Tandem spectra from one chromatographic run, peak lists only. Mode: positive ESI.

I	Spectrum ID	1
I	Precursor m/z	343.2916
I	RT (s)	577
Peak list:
> 74.0567 | 1032
> 85.0314 | 1355
> 86.0569 | 2773
> 98.0581 | 1032
> 110.0568 | 1032
> 112.0768 | 1032
> 158.0818 | 1032
> 176.0960 | 1710
> 204.0945 | 1032
> 221.1221 | 2225
> 240.2281 | 3193
> 246.1204 | 2258
> 247.1245 | 1032
> 263.1464 | 10000
$$$$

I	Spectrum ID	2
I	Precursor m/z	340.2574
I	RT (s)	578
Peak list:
> 262.9413 | 10000
> 280.9537 | 5000
> 322.2505 | 2500
$$$$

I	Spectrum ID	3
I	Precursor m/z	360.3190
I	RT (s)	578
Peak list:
> 46.0679 | 5000
> 84.0804 | 10000
> 98.0957 | 5000
> 129.1022 | 5000
> 163.0782 | 5000
> 172.1723 | 5000
> 175.1128 | 5000
> 184.0646 | 5000
> 184.0741 | 5000
> 185.0726 | 10000
> 186.0642 | 10000
> 186.0795 | 10000
> 323.8998 | 5000
$$$$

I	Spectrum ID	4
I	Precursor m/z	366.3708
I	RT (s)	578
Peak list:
> 86.0960 | 5000
> 101.0614 | 5000
> 288.9475 | 10000
> 306.9407 | 5000
> 366.3724 | 5000
$$$$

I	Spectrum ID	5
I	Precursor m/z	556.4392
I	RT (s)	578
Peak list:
> 89.0627 | 10000
> 133.0761 | 5000
> 206.0504 | 5000
> 298.0423 | 5000
> 371.2110 | 5000
$$$$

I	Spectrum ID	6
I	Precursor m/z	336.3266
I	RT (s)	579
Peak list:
> 89.0572 | 10000
$$$$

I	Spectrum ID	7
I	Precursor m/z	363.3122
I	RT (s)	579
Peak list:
> 180.9000 | 10000
> 326.8981 | 10000
$$$$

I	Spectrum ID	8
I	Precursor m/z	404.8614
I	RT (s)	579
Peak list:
> 97.0227 | 7500
> 97.0324 | 10000
> 112.0439 | 2500
> 164.9334 | 5000
> 200.0373 | 2500
> 222.0233 | 2500
> 266.8748 | 2500
> 305.9120 | 2500
> 326.8803 | 2500
> 342.8401 | 2500
> 368.8183 | 2500
> 386.8529 | 5000
$$$$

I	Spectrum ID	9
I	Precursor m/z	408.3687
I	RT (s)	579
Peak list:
> 45.0294 | 10000
> 57.0685 | 10000
> 89.0572 | 10000
> 149.0208 | 10000
> 167.0316 | 10000
> 195.1113 | 10000
> 195.1289 | 10000
> 253.1089 | 10000
$$$$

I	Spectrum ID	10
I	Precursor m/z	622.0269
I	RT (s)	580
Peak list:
> 133.0808 | 81
> 168.9605 | 81
> 415.9821 | 81
> 540.0005 | 162
> 540.0168 | 81
> 620.0839 | 162
> 620.1118 | 81
> 622.0344 | 10000
$$$$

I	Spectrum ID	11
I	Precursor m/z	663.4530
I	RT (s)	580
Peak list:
> 222.0275 | 5000
> 495.2957 | 2500
> 551.3118 | 5000
> 551.3316 | 10000
> 551.3613 | 5000
> 607.3879 | 7500
> 607.4294 | 7500
> 622.0099 | 2500
> 663.4438 | 7500
$$$$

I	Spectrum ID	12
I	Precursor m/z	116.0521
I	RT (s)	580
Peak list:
> 59.9881 | 2500
> 70.0680 | 10000
$$$$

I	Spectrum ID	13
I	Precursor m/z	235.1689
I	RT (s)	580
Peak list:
> 57.0600 | 10000
$$$$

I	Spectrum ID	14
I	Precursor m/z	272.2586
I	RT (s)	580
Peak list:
> 46.0640 | 5000
> 57.0696 | 5000
> 70.0669 | 5000
> 150.9847 | 5000
> 168.0067 | 5000
> 184.0722 | 5000
> 218.9126 | 5000
> 230.2476 | 5000
> 254.2439 | 10000
$$$$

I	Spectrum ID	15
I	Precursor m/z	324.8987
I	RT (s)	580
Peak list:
> 46.0660 | 10000
> 97.0269 | 10000
$$$$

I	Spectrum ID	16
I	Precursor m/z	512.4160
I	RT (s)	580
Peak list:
> 89.0573 | 10000
> 133.0809 | 3333
> 206.0564 | 3333
> 240.2258 | 3333
> 327.1932 | 6665
> 327.2085 | 3333
$$$$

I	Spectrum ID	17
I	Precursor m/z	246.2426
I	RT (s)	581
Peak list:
> 100.0721 | 10000
> 202.1338 | 5000
> 228.2264 | 5000
> 228.2476 | 10000
> 246.2394 | 5000
$$$$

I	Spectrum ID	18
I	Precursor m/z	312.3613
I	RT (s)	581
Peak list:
> 312.3534 | 10000
$$$$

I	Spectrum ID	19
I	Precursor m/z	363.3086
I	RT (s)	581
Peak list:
> 344.8469 | 10000
$$$$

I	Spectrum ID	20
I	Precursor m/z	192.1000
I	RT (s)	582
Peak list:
> 42.0333 | 10000
> 58.9899 | 5000
> 100.0243 | 10000
> 100.0341 | 5000
> 105.0094 | 10000
> 150.0830 | 5000
> 192.1003 | 5000
$$$$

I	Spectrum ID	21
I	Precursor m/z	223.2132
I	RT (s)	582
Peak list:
> 46.0621 | 1892
> 88.0194 | 10000
> 134.0228 | 1892
> 134.0309 | 1892
> 149.0296 | 1892
> 179.1072 | 1892
> 207.0399 | 1892
> 223.2102 | 1892
$$$$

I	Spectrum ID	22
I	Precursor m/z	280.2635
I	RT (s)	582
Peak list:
> 72.0760 | 3333
> 101.0543 | 3333
> 149.0193 | 10000
> 149.0278 | 6665
> 150.0210 | 10000
> 202.0439 | 3333
$$$$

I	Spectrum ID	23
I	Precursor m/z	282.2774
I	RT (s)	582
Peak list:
> 86.0516 | 10000
$$$$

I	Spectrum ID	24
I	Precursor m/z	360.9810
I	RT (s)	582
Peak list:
> 88.0220 | 10000
> 116.0401 | 10000
> 164.9299 | 10000
> 342.8379 | 10000
$$$$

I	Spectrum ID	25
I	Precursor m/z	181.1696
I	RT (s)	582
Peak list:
> 54.9870 | 3333
> 98.9674 | 3333
> 98.9814 | 10000
$$$$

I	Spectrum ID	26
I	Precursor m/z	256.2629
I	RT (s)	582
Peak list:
> 45.0294 | 10000
> 88.0747 | 10000
> 89.0626 | 10000
> 95.0823 | 10000
> 102.0895 | 10000
> 126.0532 | 10000
$$$$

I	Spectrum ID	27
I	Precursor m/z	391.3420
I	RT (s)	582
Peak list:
> 57.0706 | 2000
> 148.5582 | 2000
> 149.0193 | 10000
$$$$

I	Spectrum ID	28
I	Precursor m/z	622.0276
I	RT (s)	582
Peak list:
> 540.0075 | 350
> 540.0336 | 117
> 585.8376 | 117
> 620.0529 | 117
> 620.0809 | 117
> 622.0245 | 10000
$$$$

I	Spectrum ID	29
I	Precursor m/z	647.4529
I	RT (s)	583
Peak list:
> 86.0959 | 10000
> 206.0463 | 10000
$$$$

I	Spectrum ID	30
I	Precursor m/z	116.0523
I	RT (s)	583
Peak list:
> 59.9914 | 6665
> 70.0633 | 10000
$$$$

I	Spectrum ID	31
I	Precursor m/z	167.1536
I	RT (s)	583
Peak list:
> 78.0315 | 10000
$$$$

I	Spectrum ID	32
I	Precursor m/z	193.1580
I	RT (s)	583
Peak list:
> 104.9993 | 10000
$$$$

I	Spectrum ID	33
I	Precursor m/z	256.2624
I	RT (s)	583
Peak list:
> 57.0706 | 10000
> 88.0721 | 5000
> 256.2599 | 5000
$$$$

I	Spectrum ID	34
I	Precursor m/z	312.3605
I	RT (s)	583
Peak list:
> 186.9142 | 10000
$$$$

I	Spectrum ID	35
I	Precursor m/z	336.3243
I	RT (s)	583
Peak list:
> 219.9992 | 10000
$$$$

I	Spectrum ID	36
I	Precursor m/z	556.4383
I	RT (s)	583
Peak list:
> 177.1193 | 10000
$$$$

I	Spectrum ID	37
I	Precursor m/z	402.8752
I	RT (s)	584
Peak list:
> 72.0772 | 5000
> 124.9402 | 10000
> 129.0112 | 5000
> 129.0207 | 5000
> 136.0591 | 5000
> 136.0673 | 5000
> 138.9973 | 10000
> 139.0089 | 5000
> 142.9447 | 5000
> 157.0163 | 5000
> 163.0692 | 5000
> 185.0782 | 5000
> 304.9152 | 5000
> 340.8528 | 10000
$$$$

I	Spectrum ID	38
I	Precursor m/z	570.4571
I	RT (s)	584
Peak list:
> 89.0573 | 10000
> 133.0890 | 10000
> 177.1043 | 3333
> 191.0831 | 3333
> 206.0604 | 3333
> 221.1324 | 3333
> 283.1720 | 3333
> 371.2216 | 6665
> 385.1967 | 3333
> 385.2104 | 3333
> 534.7823 | 6665
> 534.8831 | 3333
> 570.4575 | 3333
$$$$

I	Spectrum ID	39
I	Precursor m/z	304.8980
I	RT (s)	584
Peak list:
> 184.0609 | 10000
$$$$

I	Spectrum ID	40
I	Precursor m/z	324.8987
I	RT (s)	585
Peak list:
> 46.0631 | 10000
> 47.0700 | 10000
> 149.0211 | 5000
> 150.0229 | 5000
> 206.0465 | 5000
> 222.0237 | 5000
$$$$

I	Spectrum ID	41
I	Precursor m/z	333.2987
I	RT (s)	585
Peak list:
> 123.0564 | 10000
$$$$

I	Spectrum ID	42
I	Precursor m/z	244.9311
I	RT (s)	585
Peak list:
> 156.0074 | 10000
$$$$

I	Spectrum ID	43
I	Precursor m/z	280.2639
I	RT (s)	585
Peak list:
> 57.0654 | 905
> 95.0865 | 1810
> 109.0963 | 905
> 149.0194 | 10000
> 150.0195 | 4526
> 150.0539 | 905
> 202.0401 | 905
> 216.1294 | 1810
$$$$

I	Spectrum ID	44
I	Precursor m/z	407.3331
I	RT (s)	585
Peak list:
> 344.8394 | 10000
$$$$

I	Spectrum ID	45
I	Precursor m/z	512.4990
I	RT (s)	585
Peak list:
> 89.0534 | 3333
> 89.0574 | 6665
> 133.0843 | 6665
> 177.1120 | 6665
> 256.2557 | 3333
> 327.1859 | 10000
> 405.8819 | 3333
> 512.5064 | 6665
$$$$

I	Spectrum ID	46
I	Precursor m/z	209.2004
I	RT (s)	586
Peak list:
> 138.0615 | 5000
> 152.1250 | 10000
$$$$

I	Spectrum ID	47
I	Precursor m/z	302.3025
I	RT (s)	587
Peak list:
> 81.0696 | 5000
> 284.2946 | 10000
> 302.3058 | 10000
$$$$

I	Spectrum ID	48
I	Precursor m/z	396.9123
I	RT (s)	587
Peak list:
> 59.0645 | 10000
> 135.0793 | 5000
> 248.0757 | 5000
> 379.0772 | 5000
$$$$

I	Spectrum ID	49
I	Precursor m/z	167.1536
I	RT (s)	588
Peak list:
> 55.0538 | 5000
> 96.0688 | 10000
> 104.0642 | 5000
> 109.0700 | 5000
> 122.0593 | 5000
> 149.0161 | 5000
> 167.1502 | 5000
$$$$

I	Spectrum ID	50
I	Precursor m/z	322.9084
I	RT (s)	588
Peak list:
> 304.8888 | 10000
$$$$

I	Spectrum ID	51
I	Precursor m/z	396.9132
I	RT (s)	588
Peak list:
> 59.0580 | 10000
$$$$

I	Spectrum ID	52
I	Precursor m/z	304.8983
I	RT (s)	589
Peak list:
> 57.0665 | 5714
> 69.0649 | 5714
> 69.0719 | 5714
> 71.0490 | 5714
> 86.1039 | 5714
> 88.0195 | 10000
> 99.0976 | 5714
> 111.1209 | 5714
> 142.9416 | 5714
> 177.1289 | 5714
$$$$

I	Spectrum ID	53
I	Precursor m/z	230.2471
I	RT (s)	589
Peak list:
> 43.0535 | 6665
> 44.0476 | 3333
> 46.0641 | 6665
> 55.0538 | 3333
> 57.0707 | 10000
> 58.0633 | 3333
> 59.0580 | 3333
> 70.0634 | 3333
> 71.0822 | 3333
> 81.0708 | 3333
> 83.0861 | 3333
> 84.0843 | 3333
> 85.0678 | 3333
> 230.2436 | 6665
$$$$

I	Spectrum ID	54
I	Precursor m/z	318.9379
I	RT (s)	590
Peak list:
> 57.0717 | 6362
> 88.0708 | 3635
> 95.0892 | 3635
> 103.0873 | 3635
> 133.1069 | 3635
> 138.9990 | 6362
> 157.0445 | 10000
> 157.0533 | 3635
> 175.0979 | 3635
> 185.0400 | 3635
> 256.2599 | 6362
> 257.2552 | 3635
> 270.2672 | 3635
> 271.2939 | 3635
$$$$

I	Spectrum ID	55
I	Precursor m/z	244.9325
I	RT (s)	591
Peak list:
> 87.0439 | 10000
$$$$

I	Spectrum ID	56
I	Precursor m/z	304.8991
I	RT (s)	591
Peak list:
> 59.9892 | 10000
$$$$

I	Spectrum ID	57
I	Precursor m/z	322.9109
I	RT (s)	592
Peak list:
> 59.0623 | 5000
> 62.9840 | 5000
> 95.0837 | 2856
> 109.1007 | 5000
> 134.1059 | 2856
> 164.9301 | 2856
> 304.8885 | 10000
> 304.9204 | 2856
> 305.1241 | 2856
> 305.2493 | 2856
$$$$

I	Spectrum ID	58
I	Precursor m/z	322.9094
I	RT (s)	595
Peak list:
> 57.0718 | 3635
> 59.0602 | 6362
> 62.9873 | 3635
> 107.0832 | 3635
> 120.0032 | 3635
> 244.9294 | 3635
> 264.2579 | 3635
> 287.1947 | 3635
> 304.8788 | 3635
> 304.8887 | 10000
> 304.9107 | 6362
> 304.9181 | 3635
$$$$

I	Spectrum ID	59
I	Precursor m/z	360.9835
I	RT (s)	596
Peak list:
> 46.0641 | 1740
> 59.9893 | 3044
> 68.9971 | 1740
> 72.0784 | 1740
> 88.0181 | 3044
> 111.0024 | 3044
> 116.0553 | 10000
> 126.0502 | 1740
> 129.0161 | 4783
> 129.0257 | 1740
> 130.0605 | 1740
> 164.0776 | 1740
> 185.0784 | 1740
> 244.9271 | 3044
$$$$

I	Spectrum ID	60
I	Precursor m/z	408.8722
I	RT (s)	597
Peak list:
> 45.0342 | 7778
> 46.0632 | 3889
> 86.0935 | 2222
> 87.9786 | 2222
> 88.9753 | 10000
> 89.0561 | 6113
> 113.1252 | 2222
> 133.0827 | 6113
> 149.0229 | 2222
> 167.0284 | 2222
> 177.1140 | 3889
> 195.1176 | 3889
> 208.1011 | 2222
> 305.8833 | 3889
$$$$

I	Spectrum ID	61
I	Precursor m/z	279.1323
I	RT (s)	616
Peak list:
> 57.0686 | 634
> 149.0230 | 10000
> 201.0428 | 657
$$$$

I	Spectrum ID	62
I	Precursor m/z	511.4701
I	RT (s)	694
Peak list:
> 225.8824 | 10000
> 408.8654 | 10000
$$$$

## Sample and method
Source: Homo sapiens
Instrument: ABI Sciex 6600 TripleTOF
Genotype: circLARP2 knockout
Strain: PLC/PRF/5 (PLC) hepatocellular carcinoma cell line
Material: Cultured cells
Sample: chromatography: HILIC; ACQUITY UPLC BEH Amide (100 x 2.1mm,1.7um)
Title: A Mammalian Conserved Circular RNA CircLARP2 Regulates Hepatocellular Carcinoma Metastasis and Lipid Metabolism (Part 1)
